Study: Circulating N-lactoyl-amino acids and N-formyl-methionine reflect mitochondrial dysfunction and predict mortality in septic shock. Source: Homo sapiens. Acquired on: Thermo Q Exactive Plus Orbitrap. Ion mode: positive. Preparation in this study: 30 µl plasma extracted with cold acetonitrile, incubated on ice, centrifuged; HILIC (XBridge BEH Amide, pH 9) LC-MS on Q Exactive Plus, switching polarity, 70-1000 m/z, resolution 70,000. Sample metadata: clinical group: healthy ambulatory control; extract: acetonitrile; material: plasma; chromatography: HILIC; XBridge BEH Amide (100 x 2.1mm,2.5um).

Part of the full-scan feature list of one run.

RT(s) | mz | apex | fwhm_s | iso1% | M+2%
411 | 250.111 | 3.8e4 | 12 | - | -
412 | 127.050 | 1.4e5 | 21 | - | -
412 | 132.085 | 1.3e5 | 16 | - | -
412 | 157.061 | 1.2e5 | 42 | - | -
412 | 73.076 | 1.1e5 | 29 | - | -
412 | 71.060 | 8.8e4 | 16 | - | -
412 | 109.060 | 6.0e4 | 24 | - | -
412 | 194.102 | 3.7e4 | 192 | - | -
412 | 310.131 | 3.3e4 | 10 | - | -
412 | 85.048 | 3.0e4 | 36 | - | -
412 | 98.096 | 2.8e4 | 20 | - | -
413 | 282.058 | 6.9e5 | 7 | 9 | 10
413 | 473.149 | 2.4e5 | 5 | - | -
413 | 451.167 | 1.2e5 | 6 | - | -
413 | 351.188 | 1.1e5 | 6 | - | -
413 | 403.084 | 1.1e5 | 7 | - | -
413 | 651.134 | 9.2e4 | 13 | - | -
413 | 145.061 | 8.9e4 | 10 | - | -
413 | 346.020 | 8.1e4 | 16 | - | -
413 | 357.207 | 7.9e4 | 6 | - | -
413 | 328.198 | 7.0e4 | 5 | - | -
413 | 409.104 | 7.0e4 | 7 | - | -
413 | 351.213 | 6.8e4 | 5 | - | -
413 | 419.177 | 6.2e4 | 8 | - | -
413 | 133.061 | 6.0e4 | 24 | - | -
413 | 758.568 | 5.5e4 | 7 | - | -
413 | 478.991 | 5.4e4 | 14 | - | -
413 | 174.087 | 5.2e4 | 20 | - | -
413 | 711.063 | 5.0e4 | 14 | - | -
413 | 387.151 | 4.5e4 | 5 | - | -
413 | 153.158 | 4.3e4 | 33 | - | -
413 | 412.964 | 3.9e4 | 20 | - | -
413 | 108.056 | 3.7e4 | 74 | - | -
413 | 82.053 | 3.5e4 | 74 | - | -
413 | 229.118 | 3.4e4 | 11 | - | -
413 | 161.038 | 3.4e4 | 5 | - | -
413 | 154.061 | 3.3e4 | 36 | - | -
413 | 202.082 | 3.0e4 | 6 | - | -
413 | 197.053 | 2.9e4 | 14 | - | -
413 | 348.070 | 2.7e4 | 18 | - | -
